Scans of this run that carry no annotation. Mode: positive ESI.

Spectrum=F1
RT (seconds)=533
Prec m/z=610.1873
# mass/charge, INTENSITY
608.413, 0.72
607.874, 0.31
607.383, 0.31
418.999, 0.30
400.986, 0.94
357.064, 0.40
356.072, 1.00
355.067, 0.99
344.973, 0.28
300.058, 0.29
287.007, 0.37
286.005, 0.27
285.009, 0.72
282.054, 0.50
281.050, 0.70
268.988, 0.32
266.999, 0.53
265.021, 0.46
239.096, 0.27
221.084, 0.61
149.046, 0.73
147.066, 0.38
END

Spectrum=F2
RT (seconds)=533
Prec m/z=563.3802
# mass/charge, INTENSITY
563.374, 1.00
561.506, 0.10
561.467, 0.12
561.367, 0.17
560.622, 0.11
560.383, 0.20
559.398, 0.11
528.618, 0.10
495.271, 0.10
477.734, 0.10
451.431, 0.12
360.366, 0.13
295.240, 0.13
291.087, 0.11
243.937, 0.10
230.128, 0.13
226.953, 0.23
158.958, 0.11
114.090, 0.18
109.105, 0.11
96.087, 0.12
88.104, 0.15
END

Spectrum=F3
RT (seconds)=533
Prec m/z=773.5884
# mass/charge, INTENSITY
773.578, 1.00
771.476, 0.20
771.242, 0.17
771.034, 0.16
751.816, 0.17
737.991, 0.17
723.491, 0.14
694.007, 0.13
664.246, 0.16
629.957, 0.14
530.680, 0.16
494.753, 0.14
467.312, 0.15
432.150, 0.14
305.195, 0.16
261.112, 0.13
226.949, 0.15
219.171, 0.89
203.149, 0.14
173.169, 0.15
147.081, 0.15
108.081, 0.13
END

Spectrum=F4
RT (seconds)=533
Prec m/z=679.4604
# mass/charge, INTENSITY
679.459, 1.00
677.472, 0.13
677.421, 0.26
676.376, 0.12
641.403, 0.12
613.397, 0.11
551.312, 0.11
550.214, 0.12
503.312, 0.13
460.278, 0.12
439.229, 0.12
399.350, 0.12
367.253, 0.11
360.888, 0.13
343.140, 0.14
273.157, 0.13
216.774, 0.11
195.250, 0.11
158.960, 0.11
147.037, 0.11
122.054, 0.12
111.121, 0.11
END

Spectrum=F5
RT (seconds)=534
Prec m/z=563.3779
# mass/charge, INTENSITY
563.375, 1.00
561.382, 0.34
559.873, 0.15
539.362, 0.14
523.387, 0.13
518.336, 0.16
486.404, 0.15
466.215, 0.13
442.263, 0.14
285.171, 0.14
282.285, 0.14
238.119, 0.15
227.146, 0.17
226.949, 0.48
217.000, 0.15
215.083, 0.15
210.135, 0.16
161.128, 0.14
138.979, 0.13
127.110, 0.14
126.069, 0.20
123.110, 0.19
END

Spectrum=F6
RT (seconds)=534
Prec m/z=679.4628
# mass/charge, INTENSITY
679.462, 1.00
677.893, 0.12
677.454, 0.19
677.383, 0.13
676.758, 0.11
676.442, 0.16
672.112, 0.15
608.424, 0.14
577.510, 0.10
569.422, 0.10
552.343, 0.12
371.253, 0.11
294.909, 0.11
267.128, 0.11
204.140, 0.11
135.001, 0.12
133.085, 0.11
130.080, 0.13
123.015, 0.15
120.055, 0.11
117.090, 0.11
107.071, 0.14
END

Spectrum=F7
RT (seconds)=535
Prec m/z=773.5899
# mass/charge, INTENSITY
773.587, 1.00
772.013, 0.21
770.838, 0.21
758.899, 0.26
725.409, 0.22
677.458, 0.22
628.180, 0.20
607.393, 0.19
521.972, 0.25
511.342, 0.18
478.931, 0.23
303.173, 0.40
270.142, 0.23
267.955, 0.18
265.969, 0.19
248.120, 0.19
247.112, 0.23
226.958, 0.30
219.175, 0.68
169.037, 0.19
121.098, 0.21
117.092, 0.21
END

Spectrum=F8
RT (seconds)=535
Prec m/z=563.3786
# mass/charge, INTENSITY
563.376, 1.00
561.399, 0.19
561.367, 0.30
560.442, 0.11
539.371, 0.16
527.333, 0.11
517.421, 0.12
392.215, 0.10
329.180, 0.14
282.272, 0.11
273.164, 0.11
253.897, 0.12
226.942, 0.10
205.191, 0.13
203.036, 0.12
191.183, 0.11
155.099, 0.11
151.125, 0.12
135.118, 0.11
107.965, 0.11
107.082, 0.12
66.011, 0.13
END

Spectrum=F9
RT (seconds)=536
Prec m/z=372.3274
# mass/charge, INTENSITY
372.323, 1.00
370.312, 0.15
369.426, 0.11
357.299, 0.15
357.207, 0.11
356.292, 0.34
342.279, 0.11
336.993, 0.11
327.160, 0.11
316.166, 0.12
284.265, 0.14
259.189, 0.11
239.118, 0.13
232.164, 0.12
231.834, 0.11
230.151, 0.17
207.166, 0.11
202.118, 0.11
176.099, 0.11
150.094, 0.12
142.155, 0.11
133.076, 0.12
END

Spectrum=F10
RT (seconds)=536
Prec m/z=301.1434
# mass/charge, INTENSITY
299.213, 0.60
260.126, 0.62
259.138, 0.44
256.119, 0.59
226.163, 0.42
213.138, 0.42
212.233, 1.00
212.145, 0.40
211.132, 0.45
204.177, 0.40
202.126, 0.42
198.133, 0.43
197.166, 0.42
197.124, 0.51
197.096, 0.40
196.127, 0.39
184.109, 0.55
160.107, 0.42
156.087, 0.40
150.091, 0.58
142.084, 0.43
52.029, 0.44
END

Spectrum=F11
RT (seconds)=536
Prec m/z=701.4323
# mass/charge, INTENSITY
701.423, 0.73
647.352, 0.27
646.355, 0.77
645.359, 1.00
644.350, 0.69
633.574, 0.24
629.332, 0.27
591.300, 0.29
590.288, 0.31
590.249, 0.25
589.304, 0.64
499.404, 0.24
444.946, 0.25
440.204, 0.31
439.206, 0.49
383.123, 0.29
248.949, 0.25
243.139, 0.26
228.149, 0.43
226.949, 0.67
187.071, 0.40
173.221, 0.24
END

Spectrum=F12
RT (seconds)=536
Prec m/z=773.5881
# mass/charge, INTENSITY
773.590, 0.96
772.005, 0.43
771.528, 0.49
771.491, 0.58
770.472, 0.33
612.417, 0.35
570.876, 0.41
568.325, 0.37
533.315, 0.41
474.260, 0.36
451.278, 0.38
426.164, 0.36
301.211, 0.35
300.176, 0.43
285.000, 0.40
268.004, 0.50
243.950, 0.42
226.951, 0.36
219.174, 1.00
163.107, 0.40
115.077, 0.41
56.939, 0.34
END

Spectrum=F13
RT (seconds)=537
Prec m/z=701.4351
# mass/charge, INTENSITY
699.635, 0.32
699.472, 0.45
690.811, 0.27
646.351, 0.72
645.361, 1.00
644.364, 0.42
630.347, 0.35
629.334, 0.20
590.908, 0.20
590.292, 0.30
589.306, 0.35
497.293, 0.20
443.478, 0.22
383.137, 0.43
311.287, 0.20
226.950, 0.33
177.165, 0.21
174.939, 0.21
163.082, 0.23
158.970, 0.22
134.090, 0.21
105.024, 0.20
END

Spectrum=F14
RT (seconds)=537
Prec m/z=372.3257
# mass/charge, INTENSITY
372.325, 1.00
370.308, 0.23
356.748, 0.32
356.299, 0.41
355.288, 0.23
355.224, 0.26
323.148, 0.20
289.951, 0.23
284.268, 0.20
263.129, 0.19
258.190, 0.29
253.146, 0.20
246.196, 0.19
245.187, 0.19
242.187, 0.18
230.152, 0.36
194.098, 0.27
188.106, 0.20
156.088, 0.25
147.071, 0.18
135.099, 0.18
121.104, 0.20
END

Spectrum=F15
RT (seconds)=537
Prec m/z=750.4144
# mass/charge, INTENSITY
746.755, 0.13
712.386, 0.28
712.374, 0.22
711.380, 0.66
710.379, 0.48
709.383, 1.00
695.361, 0.17
693.335, 0.21
654.948, 0.13
653.310, 0.15
634.431, 0.14
567.301, 0.12
537.392, 0.13
521.205, 0.12
503.321, 0.14
498.273, 0.12
411.036, 0.13
352.072, 0.12
271.066, 0.12
220.210, 0.16
204.169, 0.15
122.094, 0.13
END

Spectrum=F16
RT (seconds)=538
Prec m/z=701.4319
# mass/charge, INTENSITY
672.412, 0.24
664.324, 0.29
661.372, 0.23
647.383, 0.33
646.371, 0.60
645.365, 1.00
644.356, 0.44
634.081, 0.26
589.390, 0.24
589.291, 0.40
441.222, 0.22
394.299, 0.23
383.139, 0.43
351.718, 0.24
333.945, 0.23
294.937, 0.27
226.949, 0.52
197.972, 0.24
187.094, 0.25
173.075, 0.23
158.965, 0.40
86.026, 0.24
END

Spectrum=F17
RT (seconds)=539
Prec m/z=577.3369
# mass/charge, INTENSITY
577.336, 0.26
575.383, 0.15
536.390, 0.10
535.392, 0.15
435.181, 0.11
411.140, 0.13
409.150, 0.34
333.204, 0.11
314.156, 0.12
242.956, 0.40
240.958, 1.00
207.977, 0.10
199.009, 0.10
188.948, 0.10
188.808, 0.10
173.114, 0.13
170.934, 0.10
164.953, 0.10
164.812, 0.10
140.943, 0.10
129.985, 0.11
108.077, 0.10
END

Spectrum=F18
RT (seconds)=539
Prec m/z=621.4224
# mass/charge, INTENSITY
621.414, 0.82
579.326, 0.55
578.337, 0.27
577.338, 0.35
512.282, 0.23
511.248, 0.16
510.280, 0.23
454.218, 0.20
412.152, 0.17
411.143, 0.18
410.142, 0.21
409.146, 0.51
400.158, 0.13
248.717, 0.12
242.956, 0.89
241.964, 0.24
240.958, 1.00
225.179, 0.13
213.196, 0.13
170.938, 0.18
168.934, 0.18
131.004, 0.13
END

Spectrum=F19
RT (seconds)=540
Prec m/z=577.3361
# mass/charge, INTENSITY
577.336, 0.35
575.398, 0.24
575.362, 0.36
541.366, 0.20
539.434, 0.19
510.347, 0.18
411.147, 0.37
410.141, 0.36
409.145, 0.67
336.215, 0.17
242.959, 0.56
240.999, 0.24
240.960, 1.00
222.953, 0.18
192.921, 0.19
188.952, 0.20
186.944, 0.33
177.115, 0.22
168.944, 0.47
150.934, 0.17
114.090, 0.19
95.086, 0.18
END

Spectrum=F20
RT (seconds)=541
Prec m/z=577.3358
# mass/charge, INTENSITY
577.328, 0.26
575.412, 0.17
575.362, 0.21
535.403, 0.18
440.307, 0.16
411.137, 0.32
410.146, 0.20
409.144, 0.40
282.272, 0.14
282.175, 0.14
242.956, 0.60
241.966, 0.32
240.960, 1.00
233.191, 0.14
229.199, 0.14
222.942, 0.19
170.937, 0.21
169.949, 0.17
168.942, 0.52
165.099, 0.16
122.096, 0.15
107.049, 0.14
END

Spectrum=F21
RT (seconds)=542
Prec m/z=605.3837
# mass/charge, INTENSITY
568.715, 0.12
566.491, 0.17
563.423, 0.21
540.417, 0.19
539.386, 0.17
538.395, 0.38
537.396, 1.00
535.353, 0.14
452.849, 0.14
400.788, 0.14
394.319, 0.12
334.353, 0.11
331.187, 0.11
331.122, 0.12
309.167, 0.14
256.087, 0.15
254.028, 0.11
228.820, 0.11
164.131, 0.11
161.109, 0.12
129.989, 0.12
117.086, 0.13
END

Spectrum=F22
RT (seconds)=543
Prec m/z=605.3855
# mass/charge, INTENSITY
603.396, 0.11
574.536, 0.09
566.429, 0.09
565.436, 0.14
539.393, 0.21
538.397, 0.29
537.899, 0.09
537.392, 1.00
537.212, 0.08
490.412, 0.08
389.214, 0.09
346.230, 0.09
290.965, 0.09
282.282, 0.09
251.049, 0.11
201.166, 0.08
195.073, 0.09
186.110, 0.08
175.134, 0.08
172.113, 0.09
129.986, 0.10
94.067, 0.09
END

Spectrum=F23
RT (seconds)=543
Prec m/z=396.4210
# mass/charge, INTENSITY
396.421, 1.00
394.350, 0.21
394.326, 0.19
348.293, 0.19
341.360, 0.18
340.361, 0.39
314.979, 0.18
294.220, 0.17
284.299, 0.22
249.314, 0.22
224.198, 0.18
218.169, 0.19
216.133, 0.17
212.137, 0.22
208.969, 0.17
203.047, 0.16
188.939, 0.22
187.184, 0.20
185.129, 0.24
143.089, 0.18
137.129, 0.18
130.158, 0.21
END

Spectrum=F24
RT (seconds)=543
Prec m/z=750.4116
# mass/charge, INTENSITY
723.440, 0.10
712.374, 0.24
711.383, 0.41
710.371, 0.45
709.373, 1.00
707.167, 0.12
695.366, 0.14
694.355, 0.19
693.331, 0.13
583.376, 0.10
537.410, 0.20
511.342, 0.11
466.302, 0.10
377.879, 0.12
333.068, 0.11
271.086, 0.12
243.186, 0.10
203.133, 0.10
192.165, 0.10
154.016, 0.13
135.074, 0.11
122.098, 0.10
END

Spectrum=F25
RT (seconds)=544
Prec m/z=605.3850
# mass/charge, INTENSITY
566.463, 0.08
565.441, 0.18
564.485, 0.08
564.411, 0.07
563.434, 0.09
563.393, 0.08
541.417, 0.10
539.395, 0.23
538.398, 0.54
537.682, 0.08
537.392, 1.00
536.003, 0.10
396.425, 0.10
341.881, 0.10
227.197, 0.07
215.125, 0.08
210.122, 0.08
196.993, 0.07
162.930, 0.07
122.092, 0.08
109.006, 0.07
98.980, 0.09
END

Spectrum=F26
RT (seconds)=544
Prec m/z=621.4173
# mass/charge, INTENSITY
621.416, 0.53
604.582, 0.07
580.329, 0.12
579.335, 0.29
578.337, 0.15
577.332, 0.36
411.145, 0.43
410.149, 0.16
409.144, 0.31
331.099, 0.11
243.957, 0.10
242.956, 1.00
241.959, 0.15
240.957, 0.89
222.943, 0.15
188.941, 0.13
174.936, 0.08
171.951, 0.08
170.933, 0.10
168.939, 0.13
123.046, 0.07
109.072, 0.08
END

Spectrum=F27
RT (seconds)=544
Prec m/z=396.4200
# mass/charge, INTENSITY
396.417, 1.00
394.346, 0.18
394.126, 0.18
379.324, 0.18
340.380, 0.20
340.344, 0.64
336.216, 0.20
276.235, 0.18
274.132, 0.18
264.879, 0.27
231.177, 0.22
212.146, 0.24
210.078, 0.21
195.098, 0.22
185.118, 0.20
161.128, 0.20
135.093, 0.18
130.156, 0.27
121.100, 0.24
120.086, 0.23
98.950, 0.17
72.067, 0.27
END

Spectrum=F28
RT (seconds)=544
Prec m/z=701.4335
# mass/charge, INTENSITY
699.523, 0.56
699.431, 0.50
698.481, 0.70
676.791, 0.45
664.406, 0.42
647.402, 0.41
646.373, 0.42
645.364, 1.00
617.363, 0.45
601.342, 0.43
538.402, 0.47
537.395, 0.75
513.279, 0.40
499.538, 0.50
442.264, 0.47
365.120, 0.48
287.054, 0.42
275.115, 0.47
230.098, 0.41
226.954, 0.44
188.109, 0.47
185.111, 0.40
END

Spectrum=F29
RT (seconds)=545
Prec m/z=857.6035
# mass/charge, INTENSITY
855.581, 0.18
849.575, 0.17
844.090, 0.14
815.039, 0.14
813.558, 0.15
811.917, 0.13
758.516, 0.17
757.684, 0.13
757.514, 0.23
756.502, 0.68
756.266, 0.18
755.501, 1.00
714.463, 0.14
649.409, 0.17
468.310, 0.13
451.186, 0.14
414.312, 0.16
341.366, 0.16
337.114, 0.20
193.046, 0.15
158.963, 0.16
115.075, 0.17
END

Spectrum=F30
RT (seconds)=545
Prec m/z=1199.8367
# mass/charge, INTENSITY
899.452, 0.04
688.439, 0.03
687.432, 0.04
686.437, 0.05
685.430, 0.19
553.371, 0.03
539.392, 0.17
538.399, 0.30
537.494, 0.03
537.392, 1.00
537.301, 0.03
536.533, 0.03
475.302, 0.03
451.833, 0.03
442.875, 0.03
431.651, 0.03
366.377, 0.04
360.805, 0.03
333.942, 0.03
328.808, 0.03
311.109, 0.03
219.177, 0.05
END

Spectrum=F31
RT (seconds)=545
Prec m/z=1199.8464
# mass/charge, INTENSITY
1075.564, 0.02
687.425, 0.03
686.440, 0.13
685.428, 0.07
675.340, 0.05
673.269, 0.03
663.466, 0.03
540.481, 0.03
540.441, 0.02
540.395, 0.03
539.395, 0.13
538.928, 0.02
538.396, 0.35
537.394, 1.00
536.136, 0.03
532.446, 0.03
515.418, 0.02
464.365, 0.02
444.480, 0.02
404.762, 0.03
346.726, 0.03
219.172, 0.03
END

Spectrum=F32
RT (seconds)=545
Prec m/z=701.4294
# mass/charge, INTENSITY
701.429, 1.00
646.373, 0.71
645.362, 0.59
644.376, 0.35
609.328, 0.32
587.261, 0.28
537.398, 0.27
536.795, 0.27
519.279, 0.29
428.229, 0.27
417.880, 0.28
372.251, 0.31
343.985, 0.28
275.115, 0.29
235.033, 0.32
220.086, 0.36
193.087, 0.37
191.057, 0.33
187.091, 0.33
182.180, 0.32
109.095, 0.34
100.112, 0.30
END

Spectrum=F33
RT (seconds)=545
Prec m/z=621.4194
# mass/charge, INTENSITY
621.413, 0.69
619.383, 0.21
581.313, 0.14
580.334, 0.20
579.329, 0.71
578.335, 0.19
577.325, 0.43
412.159, 0.14
411.144, 0.63
410.147, 0.25
409.147, 0.44
331.107, 0.18
265.959, 0.15
242.957, 1.00
241.960, 0.24
240.957, 0.92
240.919, 0.15
224.952, 0.15
188.944, 0.17
170.935, 0.34
168.935, 0.33
162.939, 0.18
END

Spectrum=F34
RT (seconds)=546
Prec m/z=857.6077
# mass/charge, INTENSITY
814.560, 0.21
813.564, 0.30
798.586, 0.25
762.550, 0.23
757.502, 0.26
756.497, 0.68
755.510, 1.00
718.500, 0.21
538.385, 0.21
530.373, 0.24
526.356, 0.23
346.274, 0.23
343.222, 0.22
343.141, 0.32
332.213, 0.22
283.058, 0.22
243.922, 0.22
158.965, 0.24
145.105, 0.28
144.021, 0.22
117.095, 0.22
90.978, 0.25
END

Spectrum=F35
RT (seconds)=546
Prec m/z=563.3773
# mass/charge, INTENSITY
563.375, 1.00
561.508, 0.18
561.406, 0.18
561.357, 0.14
560.401, 0.27
535.385, 0.15
523.382, 0.26
522.714, 0.16
519.184, 0.16
514.379, 0.16
501.100, 0.22
473.342, 0.16
422.171, 0.13
315.890, 0.19
269.159, 0.14
255.202, 0.16
254.135, 0.14
233.100, 0.18
158.960, 0.17
147.114, 0.18
137.129, 0.13
110.104, 0.17
END

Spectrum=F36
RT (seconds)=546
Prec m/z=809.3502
# mass/charge, INTENSITY
763.672, 0.31
672.355, 0.32
543.113, 0.28
538.410, 0.44
537.392, 1.00
529.366, 0.31
475.279, 0.33
420.831, 0.32
413.247, 0.31
391.325, 0.29
388.232, 0.28
376.460, 0.38
227.953, 0.36
227.197, 0.28
226.951, 0.94
219.181, 0.34
217.123, 0.30
188.138, 0.29
184.887, 0.29
158.965, 0.64
147.093, 0.35
102.063, 0.39
END

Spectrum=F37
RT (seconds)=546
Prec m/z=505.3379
# mass/charge, INTENSITY
505.335, 1.00
503.414, 0.19
503.331, 0.17
503.303, 0.15
502.400, 0.13
502.311, 0.20
496.260, 0.17
467.329, 0.28
464.279, 0.15
447.376, 0.23
402.139, 0.18
401.281, 0.23
363.225, 0.17
356.793, 0.20
347.219, 0.19
331.169, 0.14
329.198, 0.17
287.141, 0.14
282.218, 0.13
224.239, 0.18
215.078, 0.14
183.109, 0.19
END

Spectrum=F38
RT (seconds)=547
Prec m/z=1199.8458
# mass/charge, INTENSITY
900.454, 0.02
787.477, 0.02
687.440, 0.04
686.441, 0.10
685.432, 0.22
676.340, 0.02
620.300, 0.02
564.243, 0.03
563.225, 0.02
540.395, 0.04
539.389, 0.09
538.398, 0.39
537.696, 0.03
537.392, 1.00
507.617, 0.02
474.147, 0.02
219.171, 0.03
172.000, 0.02
143.871, 0.02
END

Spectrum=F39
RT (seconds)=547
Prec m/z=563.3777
# mass/charge, INTENSITY
563.381, 1.00
561.380, 0.42
560.476, 0.18
549.523, 0.20
520.354, 0.21
476.304, 0.18
462.424, 0.19
427.319, 0.20
426.291, 0.24
358.201, 0.20
343.181, 0.19
342.315, 0.24
297.139, 0.21
286.133, 0.20
237.238, 0.25
215.136, 0.24
197.115, 0.20
185.136, 0.46
133.101, 0.19
119.089, 0.20
107.085, 0.19
63.933, 0.27
END

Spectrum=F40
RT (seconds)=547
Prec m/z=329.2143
# mass/charge, INTENSITY
240.263, 0.43
226.166, 0.38
222.995, 0.32
222.956, 0.31
216.978, 0.46
208.982, 0.40
197.919, 0.32
182.947, 0.49
182.006, 0.35
180.944, 0.50
175.148, 0.34
173.942, 0.34
169.032, 0.36
162.937, 0.99
160.106, 0.32
146.942, 0.55
136.941, 0.30
134.940, 1.00
118.927, 0.40
116.927, 0.82
109.095, 0.30
89.935, 0.33
END

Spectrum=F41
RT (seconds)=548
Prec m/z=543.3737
# mass/charge, INTENSITY
541.390, 0.50
540.393, 0.92
499.417, 0.26
405.139, 0.26
403.146, 0.51
331.123, 0.32
329.107, 0.50
297.259, 0.29
277.051, 0.46
254.964, 0.46
249.983, 0.27
236.975, 0.38
234.947, 0.26
230.999, 0.41
219.028, 0.26
216.984, 0.75
180.945, 1.00
162.935, 0.43
144.928, 0.41
134.940, 0.36
128.113, 0.28
78.043, 0.30
END

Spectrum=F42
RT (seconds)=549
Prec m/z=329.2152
# mass/charge, INTENSITY
327.243, 0.23
264.047, 0.25
240.265, 0.23
214.126, 0.28
194.925, 0.24
185.044, 0.35
184.114, 0.23
182.941, 0.54
180.946, 0.60
178.989, 0.24
166.939, 0.23
164.933, 0.37
162.939, 1.00
159.156, 0.22
141.094, 0.24
136.940, 0.23
134.939, 0.48
120.927, 0.32
116.931, 0.32
91.055, 0.48
90.933, 0.24
90.916, 0.22
END

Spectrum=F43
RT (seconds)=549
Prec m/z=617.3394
# mass/charge, INTENSITY
579.333, 0.26
578.326, 0.17
577.334, 0.36
421.151, 0.10
409.143, 0.29
331.109, 0.11
329.108, 0.09
268.095, 0.09
242.955, 0.17
241.959, 0.20
240.958, 1.00
224.943, 0.11
219.174, 0.15
219.003, 0.13
218.972, 0.11
199.043, 0.09
190.925, 0.09
188.952, 0.16
168.933, 0.13
162.936, 0.18
116.929, 0.13
57.023, 0.09
END

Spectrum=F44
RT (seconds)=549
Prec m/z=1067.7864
# mass/charge, INTENSITY
555.405, 0.14
555.372, 0.27
554.389, 0.40
553.378, 1.00
551.402, 0.17
543.382, 0.17
539.400, 0.18
538.387, 0.18
537.392, 0.33
430.679, 0.07
359.041, 0.09
329.219, 0.07
315.169, 0.11
314.178, 0.17
313.176, 0.15
283.035, 0.12
181.201, 0.08
162.940, 0.08
161.055, 0.09
137.136, 0.09
127.976, 0.07
111.115, 0.08
END

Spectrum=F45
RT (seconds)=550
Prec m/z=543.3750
# mass/charge, INTENSITY
541.398, 0.33
540.388, 0.80
510.163, 0.43
509.162, 0.43
405.150, 0.28
331.122, 0.77
329.111, 1.00
275.058, 0.28
252.971, 0.41
245.011, 0.34
235.003, 0.27
234.952, 0.63
233.015, 0.30
231.001, 0.45
222.991, 0.39
220.977, 0.39
219.042, 0.27
187.130, 0.26
182.941, 0.29
180.948, 0.42
162.934, 0.42
147.122, 0.27
END

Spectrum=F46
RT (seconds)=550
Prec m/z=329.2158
# mass/charge, INTENSITY
252.962, 0.34
236.976, 0.36
234.996, 0.27
220.974, 0.30
216.980, 0.35
190.946, 0.40
182.941, 0.26
180.947, 0.71
178.927, 0.41
162.934, 1.00
160.915, 0.31
152.948, 0.41
144.938, 0.40
142.991, 0.26
140.994, 0.26
136.934, 0.53
134.941, 0.66
118.926, 0.32
116.932, 0.92
108.931, 0.27
102.915, 0.40
101.044, 0.26
END

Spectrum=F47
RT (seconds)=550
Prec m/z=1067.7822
# mass/charge, INTENSITY
556.385, 0.13
555.381, 0.34
554.380, 0.59
553.380, 1.00
552.398, 0.12
551.407, 0.09
551.270, 0.08
544.369, 0.18
539.284, 0.08
538.408, 0.15
537.393, 0.37
531.400, 0.08
512.350, 0.08
353.313, 0.08
329.207, 0.08
323.180, 0.08
313.181, 0.71
293.097, 0.08
277.208, 0.08
214.999, 0.10
144.021, 0.08
127.144, 0.09
END

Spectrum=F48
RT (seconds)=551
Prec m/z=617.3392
# mass/charge, INTENSITY
579.334, 0.27
578.335, 0.29
577.336, 0.48
411.144, 0.29
410.148, 0.22
409.145, 0.60
331.127, 0.18
331.104, 0.19
329.106, 0.36
289.066, 0.20
242.954, 0.34
240.959, 1.00
220.977, 0.21
219.000, 0.25
216.983, 0.23
195.064, 0.17
180.945, 0.25
168.935, 0.19
164.929, 0.18
162.937, 0.25
144.934, 0.20
116.931, 0.20
END

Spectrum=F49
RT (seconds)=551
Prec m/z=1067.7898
# mass/charge, INTENSITY
556.370, 0.08
555.375, 0.20
554.382, 0.43
553.383, 1.00
553.279, 0.07
552.847, 0.06
551.865, 0.10
551.403, 0.09
551.370, 0.11
538.393, 0.14
537.388, 0.27
484.579, 0.07
422.400, 0.08
317.740, 0.06
315.175, 0.18
314.188, 0.12
313.178, 0.48
226.952, 0.08
176.064, 0.06
161.022, 0.07
143.016, 0.14
111.110, 0.06
END

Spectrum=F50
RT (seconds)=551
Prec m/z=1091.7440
# mass/charge, INTENSITY
582.331, 0.05
581.490, 0.05
581.344, 0.06
580.332, 0.20
579.333, 0.49
578.334, 0.19
577.332, 1.00
544.367, 0.04
538.404, 0.05
537.393, 0.06
531.400, 0.05
518.826, 0.04
412.140, 0.06
411.143, 0.14
410.146, 0.04
409.150, 0.38
242.959, 0.07
241.966, 0.04
240.957, 0.10
207.068, 0.04
179.866, 0.04
168.949, 0.04
END

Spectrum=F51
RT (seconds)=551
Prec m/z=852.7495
# mass/charge, INTENSITY
809.014, 0.19
755.470, 0.32
753.479, 0.26
679.412, 0.25
675.982, 0.26
512.358, 0.19
499.395, 0.23
407.144, 0.19
347.215, 0.20
338.345, 0.61
331.209, 0.20
330.219, 0.25
329.217, 0.28
313.215, 0.20
285.185, 0.21
242.922, 0.19
219.007, 0.21
161.023, 0.25
144.025, 0.35
143.101, 0.19
143.016, 1.00
115.023, 0.36
END

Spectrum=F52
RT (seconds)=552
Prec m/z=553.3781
# mass/charge, INTENSITY
553.383, 0.47
551.638, 0.32
551.475, 0.22
550.625, 0.53
488.319, 0.23
447.228, 0.21
416.181, 0.22
334.848, 0.29
325.025, 0.30
313.180, 1.00
312.181, 0.26
270.286, 0.22
248.996, 0.21
247.920, 0.24
223.156, 0.27
208.940, 0.22
183.178, 0.25
183.030, 0.22
151.146, 0.28
121.100, 0.31
107.084, 0.29
45.017, 0.24
END

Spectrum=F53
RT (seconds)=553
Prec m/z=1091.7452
# mass/charge, INTENSITY
583.240, 0.03
581.337, 0.04
580.329, 0.13
579.332, 0.46
578.335, 0.26
577.333, 1.00
543.897, 0.03
537.395, 0.10
412.154, 0.05
411.145, 0.25
410.153, 0.06
409.144, 0.27
329.220, 0.03
242.953, 0.09
241.963, 0.03
240.959, 0.19
240.820, 0.03
186.948, 0.03
185.171, 0.03
183.173, 0.03
129.079, 0.03
123.099, 0.04
END

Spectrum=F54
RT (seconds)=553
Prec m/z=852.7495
# mass/charge, INTENSITY
810.033, 0.41
808.019, 0.43
755.485, 0.53
688.464, 0.20
609.588, 0.21
537.400, 0.34
337.093, 0.21
329.215, 0.62
313.174, 0.23
274.923, 0.20
254.243, 0.20
249.096, 0.25
226.226, 0.25
219.181, 0.21
212.053, 0.28
182.185, 0.20
180.107, 0.25
167.179, 0.22
144.024, 0.23
143.014, 1.00
123.015, 0.21
91.001, 0.21
END

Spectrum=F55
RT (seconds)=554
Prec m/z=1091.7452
# mass/charge, INTENSITY
580.331, 0.09
579.329, 0.51
579.109, 0.04
578.337, 0.31
577.332, 1.00
562.721, 0.05
538.386, 0.06
537.395, 0.11
534.382, 0.05
411.136, 0.16
410.152, 0.06
409.146, 0.31
310.372, 0.04
284.171, 0.04
249.257, 0.04
242.959, 0.10
240.961, 0.16
222.946, 0.04
170.204, 0.04
168.939, 0.04
158.963, 0.04
121.102, 0.04
END

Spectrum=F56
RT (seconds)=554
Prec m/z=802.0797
# mass/charge, INTENSITY
779.383, 0.40
753.338, 0.43
752.380, 0.46
751.392, 0.90
751.339, 0.49
750.374, 0.41
749.351, 0.73
679.339, 0.48
545.876, 0.41
544.882, 0.65
544.375, 0.60
543.874, 0.93
543.379, 0.90
541.863, 0.42
537.391, 0.44
460.295, 0.42
459.279, 0.77
403.144, 0.70
340.972, 0.47
329.114, 1.00
180.941, 0.41
137.045, 0.40
END

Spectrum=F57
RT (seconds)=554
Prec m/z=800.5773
# mass/charge, INTENSITY
752.360, 0.42
751.352, 0.36
750.361, 0.27
749.360, 0.48
680.350, 0.26
679.338, 0.38
546.858, 0.27
545.353, 0.58
544.371, 0.93
543.880, 0.56
543.869, 0.34
543.372, 1.00
542.377, 0.29
537.380, 0.27
501.487, 0.33
375.171, 0.28
374.701, 0.30
331.101, 0.31
329.127, 0.35
329.100, 0.36
218.990, 0.31
180.944, 0.35
END

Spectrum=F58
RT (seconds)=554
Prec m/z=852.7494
# mass/charge, INTENSITY
809.037, 0.15
808.029, 0.18
807.993, 0.21
755.498, 0.25
612.412, 0.17
562.264, 0.16
538.395, 0.20
511.350, 0.16
341.259, 0.14
338.335, 0.20
330.123, 0.17
329.211, 0.22
303.305, 0.14
247.028, 0.18
239.229, 0.19
226.951, 0.18
219.178, 0.18
198.187, 0.17
175.149, 0.15
144.048, 0.14
143.018, 1.00
121.947, 0.20
END

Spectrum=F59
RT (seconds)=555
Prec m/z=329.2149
# mass/charge, INTENSITY
235.036, 0.28
231.000, 0.46
230.192, 0.28
228.988, 0.37
220.977, 0.35
216.984, 0.47
202.965, 0.43
196.925, 0.55
184.933, 0.46
182.944, 0.35
180.946, 1.00
168.928, 0.43
167.012, 0.39
164.931, 0.65
162.936, 0.69
158.980, 0.29
152.997, 0.28
139.000, 0.36
138.931, 0.26
136.934, 0.44
134.944, 0.38
122.916, 0.36
END

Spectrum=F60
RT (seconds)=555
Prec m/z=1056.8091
# mass/charge, INTENSITY
543.872, 0.02
543.371, 0.02
541.396, 0.03
540.396, 0.15
539.395, 0.48
538.397, 1.00
537.394, 0.96
END

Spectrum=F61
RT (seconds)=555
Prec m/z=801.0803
# mass/charge, INTENSITY
750.355, 0.42
749.345, 0.86
678.331, 0.42
677.336, 0.45
675.336, 0.49
545.860, 0.42
544.363, 1.00
543.385, 0.42
537.380, 0.62
536.772, 0.39
510.170, 0.36
403.136, 0.37
376.186, 0.36
333.091, 0.36
331.104, 0.43
329.105, 0.67
304.075, 0.40
291.104, 0.43
234.992, 0.44
231.014, 0.36
180.952, 0.47
161.023, 0.40
END

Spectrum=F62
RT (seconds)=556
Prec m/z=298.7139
# mass/charge, INTENSITY
290.700, 0.28
231.053, 0.27
226.127, 0.28
220.018, 0.26
216.986, 0.39
216.966, 0.29
212.144, 0.25
210.990, 0.27
201.003, 0.46
182.999, 0.59
171.098, 0.27
162.977, 0.27
159.923, 0.27
148.991, 0.25
146.958, 0.28
144.964, 1.00
130.935, 0.27
129.983, 0.31
128.986, 0.39
126.955, 0.43
123.130, 0.28
110.973, 0.29
END

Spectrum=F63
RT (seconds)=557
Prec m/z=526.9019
# mass/charge, INTENSITY
524.380, 0.40
475.670, 0.48
441.216, 0.44
405.220, 0.55
387.195, 0.85
371.169, 0.55
369.190, 0.48
349.318, 0.55
327.024, 0.40
239.029, 0.41
232.931, 0.50
219.016, 0.62
203.003, 0.38
202.007, 0.65
201.006, 1.00
182.996, 0.69
163.110, 0.39
146.994, 0.66
143.023, 0.39
130.982, 0.38
119.087, 0.48
113.138, 0.43
END

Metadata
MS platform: maXis
Study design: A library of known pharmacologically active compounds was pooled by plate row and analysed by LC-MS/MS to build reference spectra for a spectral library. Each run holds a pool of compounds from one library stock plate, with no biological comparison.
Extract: methanol
Dose: 10 µM
Run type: standard
Data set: NIH Pharmacologically Active Library
